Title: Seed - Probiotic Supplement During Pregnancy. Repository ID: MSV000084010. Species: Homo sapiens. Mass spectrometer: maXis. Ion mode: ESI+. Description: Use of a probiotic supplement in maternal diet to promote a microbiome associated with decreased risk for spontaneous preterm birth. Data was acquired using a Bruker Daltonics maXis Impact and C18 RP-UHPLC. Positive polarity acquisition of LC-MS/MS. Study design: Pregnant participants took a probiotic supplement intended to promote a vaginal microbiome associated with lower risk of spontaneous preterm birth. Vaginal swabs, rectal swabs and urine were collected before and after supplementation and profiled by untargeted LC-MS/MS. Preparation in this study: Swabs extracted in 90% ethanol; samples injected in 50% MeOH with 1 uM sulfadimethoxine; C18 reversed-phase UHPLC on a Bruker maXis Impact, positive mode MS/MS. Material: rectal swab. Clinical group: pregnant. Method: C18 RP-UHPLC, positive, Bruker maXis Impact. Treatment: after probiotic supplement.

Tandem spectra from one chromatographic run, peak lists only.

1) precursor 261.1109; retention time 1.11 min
> 70 %: m/z 171.084 199.063
30–70 %: m/z 125.095 181.053 217.075
10–30 %: m/z 142.976 85.063 126.981 100.036 71.050 143.103

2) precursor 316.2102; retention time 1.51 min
> 70 %: m/z 149.058
30–70 %: m/z 105.031 216.121
10–30 %: m/z 159.063 150.061
≤ 10 %: m/z 115.035 106.036 217.123 102.089 99.042 151.070

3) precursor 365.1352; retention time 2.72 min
> 70 %: m/z 363.161
30–70 %: m/z 305.157
10–30 %: m/z 365.137
≤ 10 %: m/z 306.166

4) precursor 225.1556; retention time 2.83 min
> 70 %: m/z 181.075
30–70 %: m/z 199.086 154.063
10–30 %: m/z 207.148
≤ 10 %: m/z 200.088 182.077 179.153 96.068 127.053 105.032

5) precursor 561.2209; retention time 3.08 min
> 70 %: m/z 337.103 387.131 231.052 249.066 213.042
10–30 %: m/z 388.135 338.109
≤ 10 %: m/z 289.056 214.046 232.058 250.073 195.030 389.142 339.111 337.158 233.071

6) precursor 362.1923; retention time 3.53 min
> 70 %: m/z 362.192
10–30 %: m/z 233.070
≤ 10 %: m/z 360.169 105.030 208.068 207.054 161.065 314.233 174.072 359.690

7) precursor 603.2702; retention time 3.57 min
> 70 %: m/z 415.165
30–70 %: m/z 245.070 227.059
10–30 %: m/z 263.080 416.168
≤ 10 %: m/z 246.073 417.170 228.062 433.176 264.085

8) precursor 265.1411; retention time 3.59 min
> 70 %: m/z 265.140
10–30 %: m/z 209.048 227.058 153.021 149.097
≤ 10 %: m/z 245.069 249.146 190.062 171.032 217.088 125.059 189.042 145.102 263.126 173.056 191.041 141.093 209.115 191.105 135.081 163.111 117.071

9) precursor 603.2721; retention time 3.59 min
> 70 %: m/z 415.165
30–70 %: m/z 227.059 245.070 395.204 263.081
10–30 %: m/z 416.171 233.075 412.175
≤ 10 %: m/z 307.151 417.177 396.206 365.133 337.107 246.074 411.172 273.143 255.088 211.170 255.063 193.156 441.155 181.047 228.060 264.086 600.278 209.046 401.121 413.172 135.115 433.180 185.081 234.080 291.119 297.166 416.124 281.090

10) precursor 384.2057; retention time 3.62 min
> 70 %: m/z 384.206
10–30 %: m/z 207.031 382.227 258.140

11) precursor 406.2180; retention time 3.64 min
> 70 %: m/z 406.218
≤ 10 %: m/z 403.711 403.215 133.085 233.074 139.049 277.091 176.108

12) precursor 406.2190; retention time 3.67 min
> 70 %: m/z 406.219
≤ 10 %: m/z 233.081 234.077 403.714

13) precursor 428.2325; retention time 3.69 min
> 70 %: m/z 428.232
≤ 10 %: m/z 225.146 425.724 89.059 425.225 133.084 189.044 426.219 278.100 251.065 233.077 144.076 177.113 277.097 321.117 240.113 303.109 174.070 403.201 163.025 135.080 265.159 179.003 184.095 219.075

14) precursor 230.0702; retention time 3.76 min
> 70 %: m/z 160.991 105.033 179.001
30–70 %: m/z 197.012
10–30 %: m/z 149.059 215.023 77.038 145.017
≤ 10 %: m/z 100.990 147.982 165.993 106.036 161.994 117.000 163.027 180.004 184.005 150.062 198.015 216.026 95.049

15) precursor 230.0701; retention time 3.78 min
> 70 %: m/z 160.991 105.033 179.001
30–70 %: m/z 197.013
10–30 %: m/z 149.059 215.023 147.982 77.038 145.017
≤ 10 %: m/z 165.993 100.990 163.027 117.000 106.036 184.004 180.006 161.995 95.049 150.064 198.016 179.973 216.028

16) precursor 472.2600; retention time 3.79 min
> 70 %: m/z 472.259
10–30 %: m/z 263.125 261.110
≤ 10 %: m/z 233.078 469.251 149.058 264.129 262.113 469.754 105.032 265.140 234.084 470.253 89.059 220.987 283.029 447.237 277.099 196.085 133.085 205.087 267.152 251.079

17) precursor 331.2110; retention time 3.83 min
> 70 %: m/z 331.211
10–30 %: m/z 329.194
≤ 10 %: m/z 149.060 105.031 105.068 150.058 225.111

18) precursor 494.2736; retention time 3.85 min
> 70 %: m/z 494.273
≤ 10 %: m/z 491.265 251.166 233.078 491.761 285.068 281.171 89.059 283.152 492.265 252.165 177.113 227.057 281.136 215.021 267.157 179.000 249.046 269.041 105.034 239.064 196.087 160.990 469.751 479.234 284.153

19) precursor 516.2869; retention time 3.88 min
> 70 %: m/z 516.287
≤ 10 %: m/z 513.277 305.139 513.777 133.084 233.077 277.100 191.142 133.100 144.076 89.059

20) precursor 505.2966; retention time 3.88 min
> 70 %: m/z 133.085
30–70 %: m/z 177.112 89.059 144.076
10–30 %: m/z 295.151 221.138 277.105 233.081 166.092
≤ 10 %: m/z 293.176 249.146 222.143 287.148 435.219 293.138 90.063 502.267 134.091 188.105 261.123 295.091 393.212 87.041 303.138 437.247 463.263 309.194 419.230 392.201 436.218

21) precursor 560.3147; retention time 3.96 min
> 70 %: m/z 560.315
≤ 10 %: m/z 557.304 337.107 557.806 177.112 233.078 351.189 133.086 249.146 89.060 349.201 558.309

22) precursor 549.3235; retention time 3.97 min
> 70 %: m/z 337.108
10–30 %: m/z 338.111 133.086 177.113 233.079 89.060 144.077
≤ 10 %: m/z 339.119 331.181 249.146 546.300 166.088 321.172 324.192 325.113 188.101 221.135 207.033 547.628 391.202

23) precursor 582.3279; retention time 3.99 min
> 70 %: m/z 582.327
≤ 10 %: m/z 579.319 133.086 580.323 144.075 89.060 381.150 580.822

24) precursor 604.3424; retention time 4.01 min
> 70 %: m/z 604.342
≤ 10 %: m/z 601.329 89.059 177.111 365.142 144.077 601.829 602.340

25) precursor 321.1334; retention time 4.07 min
> 70 %: m/z 321.133
≤ 10 %: m/z 305.173 160.991 197.011 179.003 261.111 194.114 167.076 304.229 187.068

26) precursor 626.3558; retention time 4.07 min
> 70 %: m/z 623.038
10–30 %: m/z 626.354 624.038 541.013
≤ 10 %: m/z 89.059 133.085 559.023 622.035 478.998 177.111 477.991 394.975 540.012 124.081

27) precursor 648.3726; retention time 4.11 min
> 70 %: m/z 648.369 337.107
30–70 %: m/z 133.086 233.079
10–30 %: m/z 177.111 89.058
≤ 10 %: m/z 338.112 645.339 102.067 111.072

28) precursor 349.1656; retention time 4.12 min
> 70 %: m/z 349.165
10–30 %: m/z 347.182 149.060 140.072 205.071 167.073
≤ 10 %: m/z 207.101 330.216 151.115

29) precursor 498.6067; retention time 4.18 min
> 70 %: m/z 498.606
10–30 %: m/z 496.597 496.935
≤ 10 %: m/z 177.109 218.103 133.083 482.258 249.141 416.339

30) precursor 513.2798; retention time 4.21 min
> 70 %: m/z 513.277
30–70 %: m/z 511.276
10–30 %: m/z 511.611 133.084
≤ 10 %: m/z 89.057 105.032 233.079 321.113 177.107 372.112 267.052

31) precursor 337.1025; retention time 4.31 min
> 70 %: m/z 335.180
10–30 %: m/z 337.102

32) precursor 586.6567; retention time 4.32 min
> 70 %: m/z 586.654
10–30 %: m/z 133.083 89.058 584.646 215.128
≤ 10 %: m/z 558.019 584.980 177.109 583.378 144.075 349.174 203.065 335.173 365.135 583.329 190.117 431.276 105.030 155.099 569.332

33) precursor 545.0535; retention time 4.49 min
> 70 %: m/z 337.100
10–30 %: m/z 133.082 233.075 305.172 261.111 177.108
≤ 10 %: m/z 333.199 307.144 89.056 338.107 300.181 102.066 146.088 542.263

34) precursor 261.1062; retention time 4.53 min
> 70 %: m/z 261.105
10–30 %: m/z 160.988 197.007 105.032
≤ 10 %: m/z 179.000 180.001 215.019 198.012 106.034 161.991 164.978 165.986 201.005 199.010 133.015 147.983 182.989 80.046 167.004 175.001 112.989 191.059 183.997 216.025 219.006 103.011 133.997 138.888 207.079 213.109 77.038 162.985 107.037 173.044 185.008 107.057

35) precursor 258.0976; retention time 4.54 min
> 70 %: m/z 160.988 178.998 105.031
30–70 %: m/z 197.009
10–30 %: m/z 215.019 163.072
≤ 10 %: m/z 161.991 175.003 180.001 193.013 147.980 112.989 184.001 115.003 106.034 77.037 191.056 198.011 165.991 173.044 133.014 116.997 211.026 164.982 151.023

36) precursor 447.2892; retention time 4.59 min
> 70 %: m/z 447.287
10–30 %: m/z 261.104 160.986 445.273 105.032 163.073
≤ 10 %: m/z 197.008 179.000 428.303 277.071 215.019 136.064

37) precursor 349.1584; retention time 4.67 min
> 70 %: m/z 349.160
≤ 10 %: m/z 233.077 347.145 267.117 347.185 213.106 100.969

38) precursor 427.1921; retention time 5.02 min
> 70 %: m/z 425.118
10–30 %: m/z 163.073 149.057
≤ 10 %: m/z 105.030 233.069 425.246 159.113 227.127 387.209 160.988 203.128 123.077

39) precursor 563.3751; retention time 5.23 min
> 70 %: m/z 563.375
≤ 10 %: m/z 561.340 447.269 385.316 561.273 261.105

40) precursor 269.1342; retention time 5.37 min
> 70 %: m/z 269.134
30–70 %: m/z 183.030 201.042
10–30 %: m/z 110.974 219.054 126.967 131.036 113.026 108.957 144.979 267.156
≤ 10 %: m/z 112.952 149.046 171.032 114.006 237.061 172.973 154.964 187.025 202.045 105.030 220.056 151.077 127.974
